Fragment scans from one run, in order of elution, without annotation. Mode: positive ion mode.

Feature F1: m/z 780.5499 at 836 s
55.0551,21.0
57.0707,42.9
67.0550,41.2
69.0706,13.1
71.0738,29.5
71.0861,19.7
79.0551,9.6
81.0705,36.9
83.0861,9.9
86.0970,100.0
95.0860,25.6
146.9818,89.8
184.0731,27.5
780.5504,56.6

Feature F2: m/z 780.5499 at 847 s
55.0551,15.6
57.0707,47.4
67.0550,47.5
69.0707,15.3
71.0738,25.0
71.0863,22.6
81.0705,36.3
85.1017,9.7
86.0970,100.0
95.0861,28.1
109.1017,10.4
146.9818,98.2
184.0732,13.7
780.5502,54.7

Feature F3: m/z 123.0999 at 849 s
83.0610,2.2
123.1001,100.0

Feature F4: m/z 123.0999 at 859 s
69.0441,1.0
82.0531,1.0
82.0655,1.0
83.0611,2.2
123.1000,100.0

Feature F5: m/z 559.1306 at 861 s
67.0553,3.3
109.1010,2.7
245.2735,3.7
252.7586,3.2
288.2256,3.3
340.7580,3.5
559.1308,100.0

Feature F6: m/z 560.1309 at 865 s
166.8546,4.3
221.9160,4.1
270.2863,4.4
352.6897,5.0
560.1320,100.0

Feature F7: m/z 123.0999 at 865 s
82.0533,0.9
82.0657,0.9
82.0737,0.9
83.0610,2.8
123.1001,100.0

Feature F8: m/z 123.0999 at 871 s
65.0890,0.6
82.0656,1.3
83.0609,2.4
123.1000,100.0

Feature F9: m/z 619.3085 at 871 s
50.0080,2.0
93.9521,1.5
104.0441,1.9
142.9382,4.3
148.1609,2.4
151.0351,1.8
499.3602,13.1
574.2570,2.0
619.3097,100.0

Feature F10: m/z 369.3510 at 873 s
55.0550,17.5
57.0707,21.0
67.0549,24.1
69.0706,23.7
81.0705,38.1
83.0861,17.4
93.0703,17.1
95.0860,41.9
105.0702,18.9
109.1015,34.4
135.1167,24.4
147.1169,33.2
161.1323,23.3
369.3511,100.0

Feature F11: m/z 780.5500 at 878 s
55.0552,18.2
56.0502,10.3
57.0707,43.6
67.0549,46.1
69.0706,16.7
71.0736,23.6
71.0862,22.2
81.0706,39.2
83.0861,9.8
86.0970,90.3
95.0860,31.6
109.1016,12.4
146.9818,100.0
780.5498,75.2

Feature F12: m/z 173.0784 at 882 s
55.8940,3.8
58.0659,9.3
86.0971,12.7
90.9771,10.4
100.1122,6.3
102.0547,4.8
103.8657,4.8
111.1305,5.3
111.1383,4.4
132.0807,12.8
145.0979,5.1
173.0787,100.0

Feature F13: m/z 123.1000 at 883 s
80.0584,0.9
82.0659,0.6
83.0611,2.6
123.1001,100.0

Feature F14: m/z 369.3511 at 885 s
55.0550,12.6
57.0707,13.6
67.0550,19.5
69.0705,14.3
81.0706,35.1
83.0862,14.8
95.0862,23.4
105.0702,16.4
109.1013,25.1
135.1169,16.6
147.1169,25.2
161.1329,22.8
175.1480,12.0
369.3510,100.0

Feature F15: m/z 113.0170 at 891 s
58.0659,100.0
63.9775,39.4
75.0251,36.4
83.0609,70.2
94.0602,44.9

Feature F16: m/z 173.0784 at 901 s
58.0660,13.7
72.9377,7.4
86.0968,11.9
100.1130,10.8
102.0555,12.4
118.0656,7.1
128.1429,6.9
132.0807,23.3
145.0970,10.7
173.0782,100.0

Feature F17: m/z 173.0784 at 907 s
57.0708,4.6
58.0660,8.4
82.9246,4.4
86.0971,8.3
90.9774,11.1
102.0555,6.6
118.0660,9.9
132.0808,13.8
145.0979,6.2
173.0784,100.0

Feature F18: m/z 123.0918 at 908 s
82.0531,10.8
82.0659,3.2
82.0738,2.7
83.0609,8.0
123.0919,100.0

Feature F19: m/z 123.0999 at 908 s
80.0582,0.9
82.0530,1.4
82.0659,1.0
83.0610,2.3
123.1001,100.0

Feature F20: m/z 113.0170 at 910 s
58.0658,100.0
83.0609,41.8
98.1173,33.2

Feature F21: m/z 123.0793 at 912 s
59.0873,57.4
82.0533,60.0
82.0655,57.8
82.0737,56.7
83.0609,100.0

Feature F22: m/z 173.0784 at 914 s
58.0659,12.2
71.8854,6.9
74.9492,5.6
86.0972,10.7
90.9772,14.9
100.1125,7.4
102.0556,10.0
118.0655,6.5
132.0809,16.7
145.0977,12.8
173.0785,100.0

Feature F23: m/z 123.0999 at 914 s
82.0530,2.5
82.0658,1.0
83.0610,2.3
123.1001,100.0

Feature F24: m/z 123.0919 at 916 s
80.0584,2.8
82.0531,46.2
83.0611,9.6
123.0920,100.0

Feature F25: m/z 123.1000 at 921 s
80.0580,0.7
82.0532,22.9
83.0609,2.8
123.1001,100.0

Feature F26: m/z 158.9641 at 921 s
58.0658,1.7
60.0647,1.6
72.0449,3.2
72.0816,2.6
90.9772,100.0
131.0817,2.0

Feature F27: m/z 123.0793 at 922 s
68.0949,63.0
80.0583,48.4
82.0532,100.0
83.0610,55.1

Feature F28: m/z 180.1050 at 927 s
57.9356,4.7
60.0816,39.7
78.9854,3.4
96.9957,33.4
98.9618,2.3
115.0058,2.0
116.9721,12.1
120.0115,7.7
139.9880,7.6
180.1051,100.0

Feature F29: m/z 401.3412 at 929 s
55.0551,10.3
57.0706,11.8
67.0549,11.6
69.0707,13.8
79.0548,7.8
81.0705,33.3
83.0862,6.6
93.0704,8.1
95.0860,30.1
105.0705,5.9
107.0860,8.2
109.1015,9.9
383.3287,6.4
401.3411,100.0

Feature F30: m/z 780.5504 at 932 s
55.0550,12.8
56.0503,10.7
57.0707,44.0
67.0550,43.3
69.0706,13.3
71.0737,21.4
71.0863,17.1
81.0706,39.6
83.0862,9.0
86.0971,96.7
95.0860,32.3
109.1016,10.7
146.9819,100.0
780.5502,68.8

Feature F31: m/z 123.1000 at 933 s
80.0582,1.3
82.0659,1.7
83.0610,2.4
110.9484,0.8
123.1001,100.0

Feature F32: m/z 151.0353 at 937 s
78.9995,7.1
87.0046,24.3
88.0048,77.4
97.0100,36.9
110.0204,10.8
111.0206,100.0
113.9640,43.5
115.9644,98.8
116.9722,17.6
128.0194,11.9
131.9743,12.9
133.9747,31.7
138.9801,28.8
139.9880,8.2

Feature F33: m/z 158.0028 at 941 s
55.9352,33.0
72.9377,5.0
76.9337,5.4
78.9977,19.0
97.0080,65.9
106.9923,49.1
112.1123,4.7
117.9599,7.6
120.0237,9.6
125.0026,100.0
128.9507,7.7
130.0079,12.1
146.9612,5.1
148.0183,16.0

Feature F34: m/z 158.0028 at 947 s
55.9352,48.1
72.9379,9.0
78.9976,17.1
88.9689,3.9
97.0081,69.2
106.9923,49.4
117.9596,5.8
120.0241,7.6
125.0027,100.0
128.9511,11.0
130.0078,9.7
135.9453,6.4
146.9611,6.2
148.0185,11.5

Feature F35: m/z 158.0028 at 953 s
55.9352,63.9
72.9378,10.3
78.9976,17.5
90.9482,6.3
97.0081,66.2
106.9923,51.7
120.0240,5.6
125.0027,100.0
128.9508,17.6
130.0078,7.5
135.9451,8.0
146.9612,9.4
148.0183,9.2
153.9560,6.0

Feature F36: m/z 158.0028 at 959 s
55.9352,81.4
72.9378,11.6
78.9977,23.4
88.9688,6.0
90.9483,6.3
97.0080,67.0
106.9923,49.6
107.9508,5.2
125.0027,100.0
128.9507,20.0
135.9453,11.6
146.9614,13.1
148.0184,8.9
153.9561,6.2

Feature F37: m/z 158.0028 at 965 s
55.9352,93.7
72.9378,15.8
78.9977,21.0
88.9690,7.5
90.9482,11.6
97.0081,70.6
106.9923,54.3
107.9506,5.6
125.0027,100.0
125.9610,5.8
128.9509,25.5
135.9454,12.0
146.9613,17.0
153.9556,11.0

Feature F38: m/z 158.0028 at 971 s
55.9352,100.0
72.9379,17.0
78.9976,15.4
88.9689,6.4
90.9483,8.9
97.0081,62.5
106.9923,47.2
107.9508,5.1
125.0027,93.7
125.9610,6.4
128.9509,23.8
135.9455,13.1
146.9614,14.2
153.9561,7.7

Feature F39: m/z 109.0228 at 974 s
53.9400,6.2
55.9352,17.0
67.0549,6.6
70.9425,19.8
71.9300,8.8
71.9409,4.7
72.9378,72.9
77.9992,6.3
86.0069,33.2
87.0046,100.0
88.9529,13.9
90.9483,32.4
95.0121,5.7
96.0096,10.6

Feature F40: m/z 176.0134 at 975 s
55.9352,63.5
72.9378,12.0
78.9976,12.9
88.9690,10.4
97.0081,49.0
106.9923,56.4
125.0026,100.0
125.9612,9.6
128.9509,39.4
135.9451,19.0
146.9612,25.4
153.9557,12.1
158.0028,30.3
176.0135,14.9

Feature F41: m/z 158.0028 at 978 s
55.9352,89.6
72.9379,15.5
78.9977,17.0
88.9689,7.7
90.9482,9.9
97.0081,65.2
106.9923,54.7
111.9685,7.2
117.9596,6.7
125.0026,100.0
128.9509,23.7
135.9454,13.1
146.9611,16.4
153.9557,9.7

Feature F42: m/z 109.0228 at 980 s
53.9398,3.8
55.9352,14.2
67.0549,6.7
70.9424,16.7
72.9378,48.5
77.9995,6.2
81.0340,3.5
86.0069,25.2
87.0046,100.0
88.9528,11.9
90.9481,25.1
95.0120,3.8
96.0098,10.7
106.9637,2.7

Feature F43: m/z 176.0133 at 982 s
55.9352,61.1
72.9378,9.2
78.9975,10.0
88.9689,11.9
90.9481,8.5
97.0080,46.6
106.9922,49.0
125.0026,100.0
128.9508,31.6
135.9454,17.7
146.9612,22.6
153.9558,11.8
158.0028,26.4
176.0133,11.2

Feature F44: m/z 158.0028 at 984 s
55.9352,90.5
72.9378,14.5
78.9976,17.8
88.9689,6.8
90.9483,10.6
97.0080,66.1
106.9922,51.9
111.9687,9.0
125.0026,100.0
125.9612,6.4
128.9509,24.6
135.9452,13.1
146.9613,17.2
153.9555,8.7

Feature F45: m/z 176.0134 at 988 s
55.9352,66.0
72.9379,8.2
78.9976,12.5
88.9689,8.3
97.0081,46.5
106.9923,50.3
125.0027,100.0
125.9614,8.1
128.9509,37.2
135.9453,20.8
146.9612,27.8
153.9558,12.6
158.0027,25.2
176.0134,13.5

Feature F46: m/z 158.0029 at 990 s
55.9352,90.8
72.9378,13.3
78.9976,16.1
88.9690,8.3
90.9482,9.2
97.0081,69.6
106.9923,51.8
111.9686,11.1
125.0027,100.0
125.9612,8.2
128.9508,23.0
135.9453,13.8
146.9612,15.2
153.9556,8.1

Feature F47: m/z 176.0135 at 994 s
55.9352,59.2
72.9378,8.9
78.9977,11.4
88.9691,9.0
90.9482,6.7
97.0081,45.4
106.9923,47.7
125.0027,100.0
128.9509,36.3
135.9454,17.2
146.9612,21.7
153.9557,11.2
158.0030,21.7
176.0137,11.9

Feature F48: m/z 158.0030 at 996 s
55.9352,63.7
70.9425,5.7
72.9379,12.2
78.9977,19.9
88.9688,4.5
90.9482,7.4
97.0081,59.9
106.9923,48.9
111.9687,9.5
125.0027,100.0
125.9612,4.8
128.9510,16.8
135.9455,10.3
146.9614,12.8

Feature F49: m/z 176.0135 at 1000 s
55.9352,63.0
72.9379,9.2
78.9976,10.4
88.9690,9.4
90.9483,8.8
97.0080,50.8
106.9923,49.5
125.0027,100.0
128.9508,35.4
135.9455,13.5
146.9613,24.7
153.9560,10.1
158.0028,24.9
176.0134,14.6

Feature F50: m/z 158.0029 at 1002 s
55.9352,70.1
70.9426,8.2
72.9378,12.1
78.9976,17.9
90.9483,7.3
97.0081,61.3
106.9923,48.4
111.9685,9.9
125.0027,100.0
125.9611,4.9
128.9509,20.1
135.9454,12.4
146.9614,12.0
153.9558,7.2

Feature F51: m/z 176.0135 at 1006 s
55.9352,58.1
72.9379,7.1
78.9975,13.0
88.9691,8.8
97.0081,44.9
106.9923,48.3
125.0026,100.0
128.9508,36.6
135.9455,14.2
146.9612,20.8
153.9559,9.2
158.0028,24.3
158.9616,6.0
176.0134,12.7

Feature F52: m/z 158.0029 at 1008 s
55.9352,69.1
70.9424,8.6
72.9378,10.7
78.9977,16.7
90.9484,6.4
97.0080,61.4
106.9923,52.3
111.9686,11.5
125.0026,100.0
128.9507,20.9
129.9787,5.1
135.9452,10.3
146.9613,11.9
153.9557,6.0

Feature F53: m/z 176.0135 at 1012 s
55.9352,61.0
78.9976,12.1
88.9689,8.6
90.9481,7.4
97.0080,45.4
106.9923,46.2
107.9507,7.8
125.0026,100.0
128.9508,37.3
135.9452,13.9
146.9612,22.5
153.9559,10.2
158.0027,24.2
176.0134,13.1

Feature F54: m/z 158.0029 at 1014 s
55.9352,68.4
70.9425,9.6
72.9378,10.9
78.9977,18.0
88.9689,6.2
90.9484,6.0
97.0081,62.0
106.9923,46.9
111.9687,14.3
125.0027,100.0
128.9509,22.2
135.9455,10.5
146.9613,15.0
153.9558,7.0

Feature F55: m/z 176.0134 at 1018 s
55.9352,56.2
72.9378,9.5
78.9977,11.3
88.9689,10.8
90.9481,7.4
97.0080,50.9
106.9922,52.3
125.0026,100.0
128.9508,33.4
135.9453,17.7
146.9613,23.9
153.9559,11.9
158.0027,23.7
176.0135,11.5

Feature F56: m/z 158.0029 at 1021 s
55.9352,62.0
70.9424,8.4
72.9378,9.0
78.9977,15.4
88.9690,7.1
90.9482,6.9
97.0080,62.9
106.9923,50.2
111.9687,11.9
125.0026,100.0
128.9507,17.1
135.9452,8.4
146.9613,12.9
153.9558,6.3

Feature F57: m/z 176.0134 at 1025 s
55.9352,58.3
78.9977,12.4
88.9690,9.3
97.0081,47.0
106.9923,47.9
125.0027,100.0
125.9609,6.7
128.9508,34.1
135.9453,16.5
146.9612,24.4
153.9556,10.5
158.0027,25.1
158.9613,8.0
176.0134,10.0

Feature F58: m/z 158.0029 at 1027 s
55.9352,64.9
70.9425,9.0
72.9378,11.3
78.9976,16.1
90.9482,6.5
97.0080,66.5
106.9923,49.1
111.9688,15.2
125.0026,100.0
128.9507,17.2
129.9788,6.6
135.9454,10.4
146.9613,10.5
153.9553,5.7

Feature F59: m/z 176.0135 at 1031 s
55.9352,60.8
72.9378,9.8
78.9978,12.0
88.9689,9.7
90.9483,7.2
97.0081,43.5
106.9923,45.8
125.0027,100.0
128.9509,36.4
135.9453,17.7
146.9613,24.1
153.9559,10.3
158.0028,25.5
176.0135,13.9

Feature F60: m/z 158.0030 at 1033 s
55.9352,63.4
70.9425,8.3
72.9378,10.0
78.9976,17.7
90.9482,5.4
97.0081,64.4
106.9923,47.2
111.9686,17.7
125.0027,100.0
128.9508,15.8
129.9790,5.6
135.9455,10.2
146.9613,11.5
153.9557,5.7

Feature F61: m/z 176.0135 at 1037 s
55.9352,57.7
72.9377,8.8
78.9977,12.5
88.9690,10.2
97.0081,48.7
106.9923,46.9
125.0026,100.0
125.9614,8.1
128.9508,34.0
135.9454,14.7
146.9613,24.9
153.9559,11.3
158.0027,24.8
176.0132,11.7

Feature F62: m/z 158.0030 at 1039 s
54.9477,5.7
55.9352,54.1
70.9425,8.8
72.9379,9.3
78.9977,13.1
88.9688,4.8
97.0081,64.4
106.9923,45.0
111.9685,13.4
125.0027,100.0
128.9508,15.3
135.9454,7.6
146.9613,10.3
153.9564,5.4

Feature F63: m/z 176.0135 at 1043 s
55.9352,56.8
72.9377,9.6
78.9977,13.2
88.9690,7.8
90.9482,7.6
97.0081,48.6
106.9923,51.7
125.0027,100.0
128.9508,35.8
135.9454,17.7
146.9613,24.9
153.9557,9.8
158.0029,23.6
176.0133,13.3

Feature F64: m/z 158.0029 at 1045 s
54.9476,5.3
55.9352,58.2
70.9425,9.4
72.9379,10.2
78.9977,14.6
97.0080,56.1
106.9922,48.2
111.9687,13.8
125.0026,100.0
128.9509,15.3
129.9789,5.1
135.9452,9.4
146.9611,10.9
153.9560,6.9

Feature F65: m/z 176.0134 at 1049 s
55.9352,57.7
72.9379,8.1
78.9978,10.6
88.9690,12.3
97.0080,53.2
106.9923,46.5
107.9509,7.3
125.0027,100.0
128.9509,31.2
135.9453,21.1
146.9614,21.3
153.9554,8.7
158.0029,28.4
176.0133,11.7

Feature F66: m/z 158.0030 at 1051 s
54.9478,5.3
55.9352,55.8
70.9425,9.1
72.9379,7.7
78.9976,15.8
90.9482,5.8
97.0080,65.3
106.9923,47.4
111.9686,17.5
125.0027,100.0
128.9509,15.2
129.9789,6.1
135.9454,9.9
146.9612,9.1

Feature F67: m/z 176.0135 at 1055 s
55.9352,48.2
72.9379,10.3
78.9977,11.0
88.9690,8.3
97.0081,42.8
106.9924,50.4
125.0027,100.0
125.9614,6.0
128.9509,29.2
135.9455,15.9
146.9612,20.5
153.9559,9.6
158.0027,23.2
176.0137,12.8

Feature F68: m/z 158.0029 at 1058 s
53.0394,5.5
54.9477,5.7
55.9352,50.3
70.9425,8.0
72.9378,9.3
78.9977,15.5
97.0081,59.3
106.9923,42.1
111.9687,15.3
125.0026,100.0
128.9508,13.6
135.9451,6.7
146.9612,9.5
153.9557,6.0

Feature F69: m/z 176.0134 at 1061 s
55.9352,56.0
72.9378,9.1
78.9977,9.0
88.9690,8.4
97.0080,48.8
106.9922,51.3
125.0026,100.0
125.9613,7.9
128.9508,32.8
135.9455,15.4
146.9612,20.6
153.9557,9.6
158.0028,25.4
176.0135,12.2

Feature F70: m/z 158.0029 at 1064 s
53.0393,5.4
55.9352,52.5
70.9426,7.9
72.9379,8.6
78.9977,16.5
90.9483,5.2
97.0081,68.4
106.9923,50.1
111.9686,12.6
125.0027,100.0
128.9509,12.4
129.9789,5.5
135.9455,7.8
146.9615,8.7

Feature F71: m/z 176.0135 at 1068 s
55.9352,52.7
72.9378,6.8
78.9977,9.9
88.9689,7.3
90.9482,6.3
97.0080,48.4
106.9922,55.9
125.0026,100.0
128.9507,27.0
135.9454,14.9
146.9612,18.1
153.9556,7.8
158.0027,31.8
176.0129,11.6

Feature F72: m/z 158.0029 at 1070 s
53.0394,5.2
54.9477,4.7
55.9352,44.3
70.9425,7.2
72.9377,9.3
78.9976,14.2
88.9529,4.7
97.0080,64.4
106.9922,47.8
111.9686,13.1
125.0026,100.0
128.9509,12.6
135.9454,8.5
146.9610,8.7

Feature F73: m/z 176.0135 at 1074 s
55.9352,43.9
72.9379,5.9
78.9975,11.4
88.9689,8.8
90.9484,5.1
97.0081,44.4
106.9923,49.3
125.0027,100.0
128.9509,23.0
135.9453,11.9
146.9612,18.9
153.9560,7.7
158.0028,24.5
176.0136,10.7

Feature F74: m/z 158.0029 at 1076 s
53.0394,4.6
54.9476,4.5
55.9352,51.5
70.9426,6.7
72.9377,7.3
78.9976,15.3
90.9482,4.2
97.0080,66.0
106.9923,50.5
111.9686,10.4
125.0026,100.0
128.9508,12.8
135.9452,6.8
146.9612,8.3

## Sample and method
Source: Mus musculus
Mass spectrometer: Q Exactive
Preparation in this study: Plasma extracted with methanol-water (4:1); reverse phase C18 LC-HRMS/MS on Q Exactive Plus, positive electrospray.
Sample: extract: methanol-water (4:1); strain: C57Bl/6j; material: blood plasma; treatment: prebiotic; health: healthy; method: C18 positive, Q Exactive Plus
Dataset: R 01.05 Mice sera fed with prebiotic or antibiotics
